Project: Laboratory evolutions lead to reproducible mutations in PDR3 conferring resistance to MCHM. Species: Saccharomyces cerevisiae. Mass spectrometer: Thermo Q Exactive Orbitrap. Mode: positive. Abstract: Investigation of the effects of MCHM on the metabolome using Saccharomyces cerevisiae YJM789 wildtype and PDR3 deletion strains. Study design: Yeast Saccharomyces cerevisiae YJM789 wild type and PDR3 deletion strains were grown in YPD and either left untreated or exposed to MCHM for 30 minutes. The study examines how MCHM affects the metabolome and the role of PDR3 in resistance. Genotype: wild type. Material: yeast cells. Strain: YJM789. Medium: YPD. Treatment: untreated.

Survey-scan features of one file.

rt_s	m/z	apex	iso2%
7	370.301	7.5e4	-
7	163.123	7.1e4	-
7	471.220	7.1e4	-
7	358.368	6.0e4	-
7	258.900	5.8e4	-
8	427.303	8.2e4	-
9	139.915	7.9e4	-
10	399.251	1.0e6	-
10	444.309	5.3e5	-
10	680.481	3.1e5	-
11	296.243	2.3e6	-
11	305.136	2.1e6	-
11	415.212	2.1e6	-
11	267.180	1.8e6	-
11	210.170	1.6e6	-
11	437.194	1.0e6	-
11	193.143	6.2e5	-
11	338.342	5.0e5	-
11	298.186	4.9e5	-
11	384.296	4.4e5	-
11	228.196	4.4e5	-
11	310.223	3.3e5	-
12	123.092	1.7e6	-
12	137.108	1.4e6	-
12	298.223	1.4e6	-
12	270.191	1.2e6	-
12	328.233	1.0e6	-
12	326.254	7.9e5	-
12	453.168	4.9e5	-
12	244.191	2.6e5	-
12	279.093	2.5e5	-
12	136.076	2.2e5	-
12	83.059	2.1e5	-
13	139.087	2.5e6	-
13	132.066	2.3e6	-
13	197.129	1.9e6	-
13	153.102	1.9e6	-
13	166.087	1.6e6	-
13	158.081	1.1e6	-
13	240.145	9.7e5	-
13	432.281	9.7e5	-
13	160.097	9.2e5	-
13	305.158	7.1e5	-
13	204.123	7.0e5	-
13	169.061	6.8e5	-
13	120.081	6.1e5	-
13	146.118	5.9e5	-
13	167.118	5.7e5	-
13	253.118	5.5e5	-
13	129.103	5.3e5	-
13	90.056	5.3e5	-
13	349.184	5.0e5	-
13	372.259	4.7e5	-
13	172.097	4.4e5	-
13	393.210	3.3e5	-
13	61.049	2.8e5	-
13	173.201	2.6e5	-
13	111.520	2.6e6	-
13	195.123	2.1e6	-
13	344.228	1.9e6	-
13	300.202	1.7e6	-
13	388.254	1.4e6	-
13	239.149	1.4e6	-
13	256.176	1.3e6	-
13	110.021	8.2e5	-
13	340.187	4.6e5	-
13	283.175	4.3e5	-
13	118.050	3.5e5	-
13	112.021	2.6e5	-
13	128.071	2.6e5	-
13	193.065	2.4e5	-
13	91.006	2.3e5	-
13	365.158	2.0e5	-
13	246.099	1.8e5	-
13	113.017	1.3e5	-
15	478.301	1.2e5	-
15	438.270	1.2e5	-
15	434.275	1.1e5	-
15	402.249	8.6e4	-
16	165.066	2.5e5	-
16	426.270	1.0e5	-
16	373.351	8.5e4	-
17	199.108	1.4e6	-
17	104.071	3.0e5	-
17	188.074	2.8e5	-
17	162.066	2.7e5	-
17	409.184	1.6e5	-
17	288.253	1.2e5	-
17	275.278	1.1e5	-
17	79.030	8.7e4	-
17	196.108	1.6e6	-
17	143.082	4.4e5	-
17	137.071	3.6e5	-
17	183.113	3.5e5	-
17	130.044	2.8e5	-
17	127.087	2.1e5	-
17	443.226	1.6e5	-
17	247.075	1.4e5	-
17	499.252	1.4e5	-
17	201.124	1.4e5	-
18	173.129	1.4e6	-
18	242.100	3.7e5	-
18	195.110	2.5e5	-
18	397.184	1.7e5	-
18	569.382	1.6e5	-
18	385.184	1.5e5	-
18	341.157	1.5e5	-
18	317.134	1.4e5	-
18	399.199	1.2e5	-
18	413.179	1.2e5	-
18	518.259	1.1e5	-
18	411.199	1.0e5	-
18	126.103	9.9e4	-
18	387.199	9.3e4	-
19	84.045	7.8e5	-
19	211.108	6.1e5	-
19	525.304	3.9e5	-
19	205.962	3.1e5	-
19	579.388	2.9e5	-
19	189.988	2.9e5	-
19	550.629	2.8e5	-
19	159.113	2.6e5	-
19	201.033	2.5e5	-
19	113.035	2.4e5	-
19	711.393	2.3e5	-
19	471.221	2.2e5	-
19	131.047	1.9e5	-
19	245.059	1.5e5	-
19	403.194	1.4e5	-
19	415.194	1.4e5	-
19	581.257	1.2e5	-
19	336.153	1.2e5	-
19	269.111	1.1e5	-
19	246.243	1.1e5	-
19	229.166	1.1e5	-
20	144.066	1.8e6	-
20	437.194	7.0e5	-
20	170.093	5.7e5	-
20	125.083	5.5e5	-
20	372.348	3.7e5	-
20	123.048	3.6e5	-
20	523.325	3.5e5	-
20	174.014	2.6e5	-
20	425.215	2.2e5	-
20	211.069	2.2e5	-
20	120.066	2.0e5	-
20	455.226	1.6e5	-
20	201.070	1.4e5	-
20	228.106	1.3e5	-
20	369.225	1.3e5	-
20	453.210	1.3e5	-
20	345.152	1.2e5	-
20	706.437	8.9e4	-
21	280.137	1.3e6	-
21	162.076	1.2e6	-
21	239.100	7.2e5	-
21	190.071	6.2e5	-
21	368.425	4.9e5	-
21	102.056	2.6e5	-
21	283.127	2.3e5	-
21	254.112	1.6e5	-
21	362.169	1.6e5	-
21	187.108	1.6e5	-
21	459.220	1.5e5	-
21	380.179	1.5e5	-
21	397.220	1.5e5	-
21	272.259	1.4e5	-
21	190.958	1.4e5	-
21	441.210	1.4e5	-
21	285.335	1.3e5	-
21	116.082	1.3e5	-
21	383.204	1.3e5	-
21	156.077	1.1e5	-
21	381.189	1.1e5	-
21	127.051	1.1e5	-
21	353.157	1.1e5	-
21	182.082	1.1e5	-
21	439.230	1.1e5	-
21	419.189	1.0e5	-
21	369.189	9.9e4	-
21	172.061	9.5e4	-
21	97.065	8.5e4	-
22	185.092	2.1e6	-
22	229.119	1.8e6	-
22	228.135	1.2e6	-
22	147.077	1.2e6	-
22	217.119	8.2e5	-
22	213.087	5.4e5	-
22	157.097	4.8e5	-
22	212.090	4.2e5	-
22	133.061	4.1e5	-
22	140.068	3.9e5	-
22	262.119	3.1e5	-
22	340.187	3.0e5	-
22	215.103	2.8e5	-
22	189.087	2.4e5	-
22	200.103	2.2e5	-
22	134.081	2.0e5	-
22	176.038	2.0e5	-
22	236.095	1.9e5	-
22	176.092	1.9e5	-
22	418.244	1.7e5	-
22	162.113	1.6e5	-
22	258.078	1.6e5	-
22	203.103	1.6e5	-
22	314.342	1.3e5	-
22	340.394	1.2e5	-
22	270.316	1.2e5	-
22	480.426	1.1e5	-
22	395.168	1.1e5	-
22	115.087	1.1e5	-
22	466.411	1.1e5	-
22	416.215	1.1e5	-
22	450.379	1.1e5	-
22	122.082	1.1e5	-
22	391.284	1.1e5	-
22	270.145	1.1e5	-
22	466.265	1.1e5	-
22	401.266	1.0e5	-
22	244.191	1.0e5	-
22	314.171	9.5e4	-
22	393.377	9.3e4	-
22	416.264	8.8e4	-
22	206.103	8.6e4	-
22	277.086	4.7e5	-
22	232.129	2.3e5	-
22	186.076	1.8e5	-
22	260.067	1.4e5	-
22	204.087	9.7e4	-
22	406.353	9.4e4	-
22	418.280	9.2e4	-
22	388.269	9.2e4	-
22	432.259	8.9e4	-
22	348.202	8.7e4	-
22	334.223	8.7e4	-
22	392.301	8.3e4	-
22	139.076	7.6e4	-
23	116.071	4.9e5	-
23	406.280	9.5e4	-
24	190.108	2.2e6	-
24	97.040	2.0e6	-
24	201.233	1.1e6	-
24	128.144	3.1e5	-
24	151.062	1.6e5	-
24	200.238	1.5e5	-
24	137.096	1.1e5	-
24	374.254	1.0e5	-
24	388.394	8.5e4	-
25	199.108	2.2e6	-
25	213.124	7.4e5	-
25	241.170	7.0e5	-
25	242.150	5.1e5	-
25	173.092	2.2e5	-
25	190.993	1.2e5	-
25	111.522	1.1e5	-
25	262.181	1.0e5	-
25	244.206	9.6e4	-
25	268.212	9.1e4	-
25	368.265	8.6e4	-
25	298.186	7.5e4	-
26	167.155	9.0e5	-
26	205.170	4.3e5	-
26	214.119	4.2e5	-
26	280.181	3.3e5	-
26	115.051	2.2e5	-
26	158.191	1.5e5	-
26	196.126	8.9e4	-
26	426.270	8.8e4	-
26	213.139	2.0e6	-
26	430.244	9.7e5	-
26	211.127	5.5e5	-
26	244.264	4.6e5	-
26	218.103	3.4e5	-
26	235.039	1.4e5	-
26	189.139	1.3e5	-
26	102.131	1.1e5	-
26	330.228	1.1e5	-
26	79.030	7.7e4	-
27	191.155	1.9e6	-
27	266.165	1.1e6	-
27	166.142	7.5e5	-
27	197.111	4.2e5	-
27	150.128	2.3e5	-
27	182.191	1.5e5	-
27	158.097	1.0e5	-
28	199.123	1.7e6	-
28	177.139	1.2e6	-
28	252.150	4.3e5	-
28	271.181	2.9e5	-
28	119.046	2.0e5	-
28	358.368	1.7e5	-
28	144.081	1.6e5	-
28	144.175	1.5e5	-
29	257.165	2.2e6	-
29	201.087	1.1e6	-
29	195.077	1.0e6	-
29	183.095	4.0e5	-
29	201.139	3.8e5	-
29	226.119	3.3e5	-
29	194.154	2.6e5	-
29	136.112	2.3e5	-
29	330.337	1.9e5	-
29	356.352	1.5e5	-
29	101.116	1.3e5	-
29	241.080	1.3e5	-
29	384.296	1.1e5	-
29	125.071	1.1e5	-
29	438.197	1.0e5	-
29	556.442	1.0e5	-
29	306.264	9.8e4	-
29	336.167	9.4e4	-
29	301.130	8.4e4	-
30	185.108	9.7e5	-
30	223.181	3.6e5	-
30	219.098	2.1e5	-
30	326.172	1.8e5	-
30	378.358	1.2e5	-
30	114.128	1.1e5	-
30	473.345	7.1e4	-
30	206.046	1.1e6	-
30	245.096	1.0e6	-
30	265.191	7.7e5	-
30	144.138	6.5e5	-
30	209.165	5.1e5	-
30	267.078	4.9e5	-
30	228.233	3.7e5	-
30	180.139	3.5e5	-
30	173.071	2.4e5	-
30	259.181	2.2e5	-
30	161.108	2.0e5	-
30	181.097	1.8e5	-
30	148.112	1.6e5	-
30	178.993	1.5e5	-
30	218.113	1.1e5	-
30	289.163	9.2e4	-
30	152.949	8.1e4	-
30	581.257	8.0e4	-
31	187.123	7.7e5	-
31	253.093	6.1e5	-
31	153.139	3.6e5	-
31	122.925	2.7e5	-
31	121.065	2.3e5	-
31	116.144	2.2e5	-
31	276.134	2.1e5	-
31	290.153	1.6e5	-
31	247.112	1.4e5	-
31	239.225	1.4e5	-
31	175.123	1.4e5	-
31	190.993	8.1e4	-
32	227.103	2.3e6	-
32	251.176	6.1e5	-
32	368.292	3.8e5	-
32	138.115	3.7e5	-
32	275.075	2.4e5	-
32	157.170	2.1e5	-
32	134.097	2.1e5	-
32	219.036	1.9e5	-
32	158.045	1.9e5	-
32	249.085	1.6e5	-
32	141.066	1.1e5	-
32	334.295	1.1e5	-
32	144.976	1.0e5	-
32	103.125	9.7e4	-
32	358.259	8.7e4	-
33	229.134	2.4e6	-
33	173.108	8.0e5	-
33	175.072	5.5e5	-
33	181.080	5.0e5	-
33	245.165	2.9e5	-
33	138.105	2.6e5	-
33	171.113	2.0e5	-
33	166.123	1.9e5	-
34	178.134	2.0e6	-
34	139.123	1.1e6	-
34	189.087	8.3e5	-
34	211.069	5.7e5	-
34	158.060	1.1e5	-
34	272.186	1.3e6	-
34	140.053	8.0e5	-
34	293.113	6.1e5	-
34	195.150	5.2e5	-
34	237.160	4.8e5	-
34	173.072	2.6e5	-
34	144.066	1.4e5	-
34	344.316	1.2e5	-
34	709.515	1.1e5	-
34	218.108	9.8e4	-
34	341.157	7.8e4	-
35	215.118	1.5e6	-
35	122.097	9.4e5	-
35	208.064	5.8e5	-
35	124.100	5.1e5	-
35	200.107	4.7e5	-
35	243.098	4.6e5	-
35	211.123	4.1e5	-
35	231.150	3.5e5	-
35	230.046	3.3e5	-
35	108.081	3.1e5	-
35	157.097	2.5e5	-
35	152.107	2.4e5	-
